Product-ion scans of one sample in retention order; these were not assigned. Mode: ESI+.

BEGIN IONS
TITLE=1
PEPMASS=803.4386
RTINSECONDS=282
213.162 40
269.188 57
315.193 63
337.249 69
355.262 999
356.264 261
373.272 881
374.275 226
391.283 135
705.471 55
END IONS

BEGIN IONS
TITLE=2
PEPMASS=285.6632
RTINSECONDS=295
196.096 177
206.114 389
215.119 546
224.124 876
233.128 915
242.135 630
251.141 487
260.147 999
263.150 183
272.156 399
END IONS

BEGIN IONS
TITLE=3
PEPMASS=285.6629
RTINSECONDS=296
159.119 132
200.112 168
206.117 230
215.118 623
224.124 999
233.128 534
242.136 270
251.140 577
260.144 434
272.156 661
END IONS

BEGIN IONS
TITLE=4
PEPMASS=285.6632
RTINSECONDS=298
206.114 176
215.116 427
224.124 872
233.128 721
242.136 561
251.141 518
260.145 999
263.148 153
272.156 476
274.161 173
END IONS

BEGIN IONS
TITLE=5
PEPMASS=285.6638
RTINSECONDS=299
181.090 158
197.105 187
215.118 670
224.123 999
233.129 672
242.136 516
251.139 369
260.145 801
272.155 691
274.155 320
END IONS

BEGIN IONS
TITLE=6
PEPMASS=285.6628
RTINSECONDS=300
206.114 356
215.119 448
224.124 555
233.127 510
242.130 637
251.140 955
260.145 999
263.152 310
272.154 789
283.164 295
END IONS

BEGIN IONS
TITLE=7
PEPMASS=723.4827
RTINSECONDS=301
269.189 126
315.194 437
316.197 89
337.250 59
355.262 615
356.264 139
373.271 999
374.275 222
391.283 256
392.284 68
END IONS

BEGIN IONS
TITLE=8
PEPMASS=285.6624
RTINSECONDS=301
206.113 218
215.119 415
224.124 999
233.127 506
242.134 282
251.137 343
254.143 185
260.145 616
263.150 221
272.152 354
END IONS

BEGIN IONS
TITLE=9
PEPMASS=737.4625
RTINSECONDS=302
283.168 150
315.196 211
329.172 164
331.186 382
333.203 200
355.261 999
356.265 400
373.273 910
374.277 172
391.283 209
END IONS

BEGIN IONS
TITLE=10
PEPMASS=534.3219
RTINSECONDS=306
120.080 69
143.032 68
172.110 54
355.262 72
447.243 90
466.258 88
483.264 84
531.265 76
531.304 59
534.320 999
END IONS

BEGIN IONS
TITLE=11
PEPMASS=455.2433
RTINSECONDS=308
209.135 206
261.192 203
357.273 999
358.281 217
360.217 206
362.234 413
392.669 214
408.225 247
453.235 210
453.265 299
END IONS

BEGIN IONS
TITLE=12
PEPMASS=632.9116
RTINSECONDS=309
159.116 98
355.263 157
411.223 108
429.231 434
447.239 411
448.249 117
465.247 141
605.390 105
614.404 108
632.913 999
END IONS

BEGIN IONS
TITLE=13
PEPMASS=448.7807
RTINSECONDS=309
355.266 276
419.265 143
429.230 268
436.263 300
437.279 293
437.773 306
446.278 999
446.778 344
447.240 617
447.275 314
END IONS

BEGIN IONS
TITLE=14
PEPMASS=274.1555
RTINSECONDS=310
224.122 256
227.123 319
233.129 753
242.132 270
255.160 488
256.159 565
263.148 999
265.151 256
272.154 618
274.159 343
END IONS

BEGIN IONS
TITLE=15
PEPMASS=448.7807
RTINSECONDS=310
355.268 135
428.271 127
429.229 268
430.223 147
431.230 123
437.277 539
437.782 187
446.279 999
446.782 264
447.238 580
END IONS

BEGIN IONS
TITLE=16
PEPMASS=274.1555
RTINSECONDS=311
121.102 360
131.973 340
149.092 387
233.128 781
236.134 469
255.156 517
256.160 442
260.136 394
263.152 999
272.155 720
END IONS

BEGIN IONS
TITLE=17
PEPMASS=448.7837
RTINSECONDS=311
355.265 354
411.218 329
428.265 342
429.228 370
437.271 462
437.775 310
446.278 999
446.779 260
447.239 905
448.780 172
END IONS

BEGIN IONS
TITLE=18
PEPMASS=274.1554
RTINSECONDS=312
113.962 495
163.116 467
164.076 392
171.120 420
215.119 915
224.126 663
233.131 495
254.143 327
263.151 887
272.150 999
END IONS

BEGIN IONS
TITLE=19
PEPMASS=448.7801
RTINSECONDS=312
131.086 145
145.104 159
343.264 173
355.266 339
411.217 154
429.230 372
437.275 268
446.278 999
446.782 558
447.243 542
END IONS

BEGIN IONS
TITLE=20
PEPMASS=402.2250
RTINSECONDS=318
131.084 236
179.048 164
222.183 433
223.186 170
280.172 334
285.181 999
286.187 149
308.167 679
383.200 315
402.224 716
END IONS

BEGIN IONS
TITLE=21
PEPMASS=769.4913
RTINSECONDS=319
137.132 41
209.155 35
279.231 999
280.234 181
301.212 24
355.261 126
373.272 96
374.281 30
391.284 122
407.282 25
END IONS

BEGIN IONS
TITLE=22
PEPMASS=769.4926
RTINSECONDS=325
279.229 999
280.235 202
355.262 772
356.261 185
371.257 130
373.274 671
391.282 171
407.275 231
408.275 131
409.295 213
END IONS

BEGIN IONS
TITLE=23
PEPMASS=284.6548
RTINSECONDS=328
167.037 197
195.095 193
214.108 442
223.117 296
232.122 575
241.129 999
242.130 214
253.133 261
271.153 171
273.155 167
END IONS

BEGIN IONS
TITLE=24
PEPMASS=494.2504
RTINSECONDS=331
131.082 161
133.101 107
137.078 74
182.079 109
239.178 82
285.181 706
286.183 126
397.271 354
448.248 106
494.254 999
END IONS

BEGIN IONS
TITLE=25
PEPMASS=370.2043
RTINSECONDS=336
145.102 73
159.115 64
199.147 70
239.177 62
245.153 125
247.169 67
254.200 71
261.183 51
355.261 999
356.266 50
END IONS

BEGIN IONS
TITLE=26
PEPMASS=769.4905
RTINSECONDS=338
245.149 60
261.183 72
279.231 279
280.240 49
337.250 52
355.224 67
355.262 999
356.263 150
373.273 881
374.273 182
END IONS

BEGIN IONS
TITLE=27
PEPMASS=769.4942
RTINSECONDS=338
213.160 55
279.230 346
280.231 103
355.262 999
356.268 204
357.273 58
373.271 875
374.275 151
391.282 108
392.286 43
END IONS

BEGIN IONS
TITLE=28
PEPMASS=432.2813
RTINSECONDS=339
131.089 143
171.115 148
395.295 216
412.265 146
413.303 999
414.303 198
415.320 384
430.306 152
430.365 256
432.280 834
END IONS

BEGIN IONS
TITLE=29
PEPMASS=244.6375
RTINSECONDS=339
115.041 124
139.034 110
174.135 103
181.083 117
184.092 121
216.124 124
224.122 181
233.128 522
237.082 135
242.135 999
END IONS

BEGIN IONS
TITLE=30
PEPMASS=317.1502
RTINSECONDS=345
121.088 113
124.078 154
155.083 110
159.117 139
180.101 999
181.101 106
224.057 108
286.125 135
303.170 216
311.171 110
END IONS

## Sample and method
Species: Mus musculus
Acquired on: maXis
Preparation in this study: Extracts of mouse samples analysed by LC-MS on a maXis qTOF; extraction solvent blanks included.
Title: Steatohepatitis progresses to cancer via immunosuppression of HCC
